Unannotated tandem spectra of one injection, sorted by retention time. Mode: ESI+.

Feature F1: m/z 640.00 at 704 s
strong (>30%): 91.0549 149.0235 184.0736
medium (5-30%): 81.0706 83.0862 86.0972 95.0861 101.0602 109.1017 111.0445 119.0859 341.3053 625.5197 626.5234

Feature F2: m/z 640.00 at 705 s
strong (>30%): 91.0549 184.0737
medium (5-30%): 81.0707 83.0863 86.0972 93.0706 95.0861 101.0603 109.1017 119.0860 149.0236 185.0772 341.3055 625.5197

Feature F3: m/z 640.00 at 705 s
strong (>30%): 91.0548 184.0735
medium (5-30%): 81.0706 83.0862 85.1019 86.0972 93.0705 95.0861 97.1016 109.1016 119.0859 149.0235 341.3052 625.5203

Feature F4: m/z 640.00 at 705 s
strong (>30%): 184.0734
medium (5-30%): 81.0706 83.0862 86.0971 91.0548 93.0704 95.0860 97.1016 109.1016 119.0859 149.0234 185.0770 625.5189
weak (<5%): 577.5188

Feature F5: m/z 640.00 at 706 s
strong (>30%): 91.0549 184.0736
medium (5-30%): 81.0706 83.0863 85.1020 86.0972 93.0705 95.0861 97.1018 109.1017 119.0860 149.0235 185.0770
weak (<5%): 118.1231

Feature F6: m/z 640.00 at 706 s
strong (>30%): 81.0708 83.0864 91.0550 119.0861 184.0739
medium (5-30%): 85.1021 86.0974 93.0706 95.0862 97.1019 107.0861 109.1020 118.1232 149.0238

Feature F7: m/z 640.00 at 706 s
strong (>30%): 81.0706 83.0863 91.0549 95.0861 184.0736
medium (5-30%): 86.0972 93.0705 97.1017 107.0860 109.1017 119.0859 121.1016 149.0235 338.3419

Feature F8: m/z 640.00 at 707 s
strong (>30%): 81.0708 83.0864 91.0550 95.0862 97.1018 184.0738
medium (5-30%): 85.1021 86.0973 93.0706 97.0655 107.0861 109.1018 119.0861 121.1016

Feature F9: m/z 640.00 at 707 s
strong (>30%): 81.0707 83.0863 91.0550 95.0862 184.0737
medium (5-30%): 85.1021 86.0973 93.0706 97.0654 97.1018 107.0862 109.1018 119.0860 121.1017

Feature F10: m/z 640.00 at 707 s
strong (>30%): 81.0707 83.0864 91.0550 95.0862 184.0738
medium (5-30%): 85.1019 86.0974 93.0706 97.0654 97.1018 107.0861 109.1019 119.0861 121.1018

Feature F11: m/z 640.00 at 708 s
strong (>30%): 81.0707 83.0864 184.0738
medium (5-30%): 86.0973 91.0550 93.0706 95.0862 97.0654 97.1018 107.0862 109.1018 119.0860 121.1017 627.5363

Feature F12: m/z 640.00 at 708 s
strong (>30%): 81.0707 83.0864 91.0550 184.0738
medium (5-30%): 85.1020 86.0973 93.0706 95.0862 97.1018 109.1018 119.0861 121.1018 149.0238 627.5359

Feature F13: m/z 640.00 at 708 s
strong (>30%): 184.0738
medium (5-30%): 81.0707 83.0864 86.0972 91.0550 93.0706 95.0862 97.1018 107.0861 109.1018 119.0861 149.0237 185.0775 627.5355

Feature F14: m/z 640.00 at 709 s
strong (>30%): 91.0550 184.0738
medium (5-30%): 81.0707 83.0864 86.0972 93.0706 95.0862 97.1018 105.0707 107.0864 119.0861 149.0236 185.0776 627.5381

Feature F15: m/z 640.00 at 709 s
strong (>30%): 184.0734
medium (5-30%): 81.0705 83.0862 86.0971 91.0548 93.0704 95.0860 105.0704 119.0858 149.0234 185.0769 627.5346
weak (<5%): 97.1017 341.3049

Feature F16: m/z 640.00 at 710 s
strong (>30%): 91.0549 184.0736
medium (5-30%): 81.0706 83.0862 86.0972 93.0705 95.0861 105.0705 107.0861 109.1019 119.0859 149.0236 185.0770 627.5327

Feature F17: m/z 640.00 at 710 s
strong (>30%): 184.0735
medium (5-30%): 81.0706 83.0863 86.0971 91.0548 93.0705 95.0860 119.0858 149.0234 185.0769 627.5349
weak (<5%): 105.0703 109.1015 341.3046

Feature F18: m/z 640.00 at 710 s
strong (>30%): 184.0733
medium (5-30%): 81.0705 83.0862 86.0971 91.0547 93.0704 95.0859 119.0858 149.0234 627.5329
weak (<5%): 107.0858 109.1015 185.0769 341.3056

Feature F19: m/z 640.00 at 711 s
strong (>30%): 184.0738
medium (5-30%): 81.0707 83.0863 86.0972 91.0550 93.0705 95.0862 119.0861 149.0237
weak (<5%): 105.0705 107.0861 109.1018 185.0770 627.5344

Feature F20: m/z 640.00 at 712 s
strong (>30%): 184.0736
medium (5-30%): 81.0706 86.0972 91.0548 95.0860 119.0860 149.0236 605.5490
weak (<5%): 83.0864 85.1019 93.0705 124.9999 185.0771 629.5502

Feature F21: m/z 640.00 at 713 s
strong (>30%): 184.0737
medium (5-30%): 81.0707 86.0972 91.0549 95.0861 119.0860 149.0236 185.0772 605.5509
weak (<5%): 83.0863 93.0705 109.1017 606.5543 629.5502

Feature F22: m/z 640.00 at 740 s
strong (>30%): 184.0735
medium (5-30%): 81.0704 86.0972 95.0861 185.0770 495.2679 551.3290 607.3901
weak (<5%): 91.0545 439.2028 496.2694

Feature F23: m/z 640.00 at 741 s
strong (>30%): 184.0736
medium (5-30%): 185.0770 495.2662 496.2697 551.3290 607.3915
weak (<5%): 81.0706 86.0972 95.0860 339.2895 439.2038 552.3327 608.3949

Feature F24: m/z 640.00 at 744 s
strong (>30%): 184.0736
medium (5-30%): 81.0706 83.0862 85.1019 86.0973 95.0860 97.1016 109.1017 185.0775 313.2734 339.2902
weak (<5%): 91.0549 135.1170 495.2657

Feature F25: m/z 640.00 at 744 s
strong (>30%): 184.0735
medium (5-30%): 81.0706 83.0862 95.0860 97.1016 109.1016 185.0771 313.2738 339.2894 577.5192
weak (<5%): 85.1019 86.0971 91.0547 495.2657

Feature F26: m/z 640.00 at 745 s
strong (>30%): 184.0734
medium (5-30%): 81.0706 83.0862 85.1017 86.0972 95.0860 97.1017 109.1016 185.0767 313.2740 339.2895
weak (<5%): 91.0545 121.1013 577.5161

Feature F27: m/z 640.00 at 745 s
strong (>30%): 184.0734
medium (5-30%): 81.0706 83.0862 86.0971 95.0860 109.1015 185.0769 339.2902
weak (<5%): 91.0546 97.1015 121.1015 239.0952 313.2731 495.2664

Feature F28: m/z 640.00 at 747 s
strong (>30%): 184.0736
medium (5-30%): 81.0705 83.0863 86.0972 91.0547 95.0861 109.1014 118.1230 185.0772 264.2683
weak (<5%): 97.1017 119.0858 149.0449 239.0949

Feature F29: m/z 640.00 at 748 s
strong (>30%): 184.0737
medium (5-30%): 81.0707 83.0865 85.1018 86.0973 91.0550 95.0862 109.1015 119.0859 341.3059
weak (<5%): 97.1015 118.1234 185.0769 264.2687

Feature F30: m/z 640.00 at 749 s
strong (>30%): 184.0737
medium (5-30%): 81.0706 83.0863 85.1019 86.0973 91.0550 95.0861 107.0498 119.0859 149.0602 185.0771 264.2687
weak (<5%): 118.1231 341.3055

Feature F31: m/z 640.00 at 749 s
strong (>30%): 107.0498 184.0737
medium (5-30%): 81.0704 83.0863 85.1020 86.0972 91.0549 95.0862 149.0599 264.2687
weak (<5%): 97.1018 119.0859 185.0771 239.0950

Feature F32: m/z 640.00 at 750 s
strong (>30%): 107.0497 184.0735
medium (5-30%): 81.0706 86.0971 91.0547 95.0861 119.0859 149.0598 185.0771 264.2687
weak (<5%): 85.1019 149.0236 239.0952 495.2667

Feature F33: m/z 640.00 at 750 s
strong (>30%): 107.0496 184.0734
medium (5-30%): 81.0705 86.0971 91.0545 95.0860 119.0858 149.0237 149.0599 185.0774 264.2684
weak (<5%): 85.1019 95.0496 118.1230

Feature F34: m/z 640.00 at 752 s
strong (>30%): 184.0738
medium (5-30%): 81.0706 83.0863 86.0972 91.0549 95.0861 109.1019 118.1233 119.0860 149.0238 185.0771 264.2685
weak (<5%): 85.1021 96.9956

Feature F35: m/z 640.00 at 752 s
strong (>30%): 184.0737
medium (5-30%): 81.0706 83.0862 86.0971 91.0547 95.0863 118.1229 119.0860
weak (<5%): 85.1020 95.0500 96.9956 109.1020 149.0238 185.0772

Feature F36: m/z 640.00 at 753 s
strong (>30%): 184.0736
medium (5-30%): 81.0707 83.0861 86.0972 91.0549 95.0861 119.0855 149.0235
weak (<5%): 93.0702 95.0494 96.9960 109.1014 118.1229 185.0771

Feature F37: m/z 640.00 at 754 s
strong (>30%): 184.0735
medium (5-30%): 81.0704 86.0969 91.0547 93.0699 95.0860 118.1228 119.0861 149.0232
weak (<5%): 83.0499 109.1011 174.1859 221.9627

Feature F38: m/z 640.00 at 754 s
strong (>30%): 184.0736
medium (5-30%): 81.0707 83.0862 86.0973 91.0548 95.0859 118.1229 119.0859 149.0234 185.0769
weak (<5%): 85.1019 93.0704 96.9957 109.1017

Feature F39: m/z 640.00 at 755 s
strong (>30%): 184.0735
medium (5-30%): 81.0706 83.0861 86.0970 91.0548 95.0861 119.0859 149.0235 185.0768
weak (<5%): 85.1019 96.9956 97.1016 109.1015 118.1230

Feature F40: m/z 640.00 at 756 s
strong (>30%): 184.0738
medium (5-30%): 81.0707 83.0864 86.0973 89.0605 91.0550 95.0860 96.9957 119.0860 149.0238 185.0770
weak (<5%): 85.1019 93.0702 95.0496

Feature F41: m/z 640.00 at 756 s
strong (>30%): 184.0736
medium (5-30%): 81.0707 83.0863 86.0971 91.0550 95.0862 119.0861 149.0233 185.0773
weak (<5%): 93.0704 96.9957 97.1016 109.1017 495.2653

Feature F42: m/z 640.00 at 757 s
strong (>30%): 184.0736
medium (5-30%): 81.0706 86.0972 91.0549 95.0861 96.9956 118.1231 119.0861 149.0236 185.0772
weak (<5%): 83.0863 93.0704 95.0497 109.1015

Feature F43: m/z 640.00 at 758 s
strong (>30%): 184.0735
medium (5-30%): 81.0706 83.0863 86.0971 91.0548 93.0705 95.0499 95.0860 96.9956 109.1016 119.0859 149.0234 185.0767
weak (<5%): 85.1019

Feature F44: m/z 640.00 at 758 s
strong (>30%): 184.0735
medium (5-30%): 81.0706 86.0971 91.0548 95.0860 119.0859 149.0235 185.0771
weak (<5%): 83.0862 93.0704 95.0497 96.9956 109.1016 118.1230

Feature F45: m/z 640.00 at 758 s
strong (>30%): 184.0736
medium (5-30%): 81.0706 86.0972 91.0548 95.0860 118.1231 119.0859 149.0236 185.0775
weak (<5%): 83.0862 93.0705 95.0497 96.9958 109.1017

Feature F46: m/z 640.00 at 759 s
strong (>30%): 184.0735
medium (5-30%): 81.0706 83.0861 86.0971 91.0548 95.0495 95.0861 96.9956 109.1016 118.1230 119.0858 149.0235 185.0772
weak (<5%): 93.0704

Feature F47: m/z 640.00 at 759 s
strong (>30%): 184.0735
medium (5-30%): 81.0706 86.0972 91.0548 95.0860 109.1017 118.1230 119.0859 149.0235 185.0771
weak (<5%): 83.0863 93.0704 95.0496 96.9956

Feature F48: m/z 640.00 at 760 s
strong (>30%): 184.0736
medium (5-30%): 81.0706 83.0863 86.0972 91.0548 93.0705 95.0499 95.0861 96.9957 109.1018 118.1230 119.0859 149.0235 185.0771

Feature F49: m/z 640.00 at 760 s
strong (>30%): 184.0735
medium (5-30%): 81.0705 83.0862 86.0972 91.0548 95.0498 95.0861 96.9955 97.1016 118.1231 119.0854 149.0232 185.0769
weak (<5%): 109.1017

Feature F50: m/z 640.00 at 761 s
strong (>30%): 184.0734
medium (5-30%): 81.0705 83.0861 86.0971 91.0548 95.0497 95.0860 96.9956 109.1016 118.1229 119.0858 149.0234 185.0769
weak (<5%): 93.0704

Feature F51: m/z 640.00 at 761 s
strong (>30%): 184.0737
medium (5-30%): 81.0706 83.0863 86.0972 91.0549 95.0498 95.0861 96.9957 109.1018 118.1231 119.0860 149.0236 185.0771
weak (<5%): 85.1020

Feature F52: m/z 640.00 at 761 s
strong (>30%): 184.0736
medium (5-30%): 81.0706 83.0863 86.0972 91.0548 93.0705 95.0497 95.0861 96.9957 109.1015 118.1231 119.0859 149.0235 185.0767

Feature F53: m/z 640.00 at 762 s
strong (>30%): 184.0735
medium (5-30%): 81.0706 86.0972 91.0548 95.0861 96.9957 118.1230 119.0859 149.0235 185.0771
weak (<5%): 83.0862 93.0704 95.0497 109.1016

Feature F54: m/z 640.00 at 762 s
strong (>30%): 184.0736
medium (5-30%): 81.0706 83.0862 86.0971 91.0549 95.0499 95.0860 109.1017 118.1232 119.0859 123.0807 149.0235 185.0775
weak (<5%): 96.9956

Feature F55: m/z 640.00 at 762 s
strong (>30%): 184.0737
medium (5-30%): 81.0706 83.0864 86.0972 91.0549 93.0706 95.0498 95.0861 96.9958 109.1018 118.1231 119.0859 149.0236
weak (<5%): 185.0772

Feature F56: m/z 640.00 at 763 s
strong (>30%): 184.0737
medium (5-30%): 81.0707 83.0863 86.0972 91.0549 95.0861 96.9958 118.1231 119.0860 149.0236 185.0774
weak (<5%): 93.0706 95.0499 109.1019

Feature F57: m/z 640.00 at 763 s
strong (>30%): 184.0734
medium (5-30%): 81.0706 86.0971 91.0548 95.0860 96.9956 118.1230 119.0858 149.0234 185.0770
weak (<5%): 83.0862 95.0496 109.1016 495.2655

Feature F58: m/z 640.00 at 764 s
strong (>30%): 184.0736
medium (5-30%): 81.0706 83.0864 86.0972 91.0549 95.0861 96.9957 118.1231 119.0859 149.0236 185.0767
weak (<5%): 95.0498 109.1018 495.2660

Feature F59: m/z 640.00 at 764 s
strong (>30%): 184.0736
medium (5-30%): 81.0706 83.0863 86.0971 91.0548 95.0861 96.9957 118.1231 119.0859 149.0235
weak (<5%): 89.0605 95.0497 109.1016 185.0774

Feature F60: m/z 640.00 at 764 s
strong (>30%): 184.0736
medium (5-30%): 81.0706 83.0863 86.0972 91.0549 93.0706 95.0497 95.0862 96.9957 109.1016 118.1230 119.0859 149.0236 185.0773

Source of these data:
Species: Ovis aries
MS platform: SYNAPT G2 HDMS (Waters)
Method: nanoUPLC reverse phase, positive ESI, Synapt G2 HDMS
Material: infraspinatus muscle
Treatment: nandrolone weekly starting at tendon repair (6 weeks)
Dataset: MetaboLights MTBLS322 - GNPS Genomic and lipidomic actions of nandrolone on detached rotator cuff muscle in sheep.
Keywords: Ovis aries
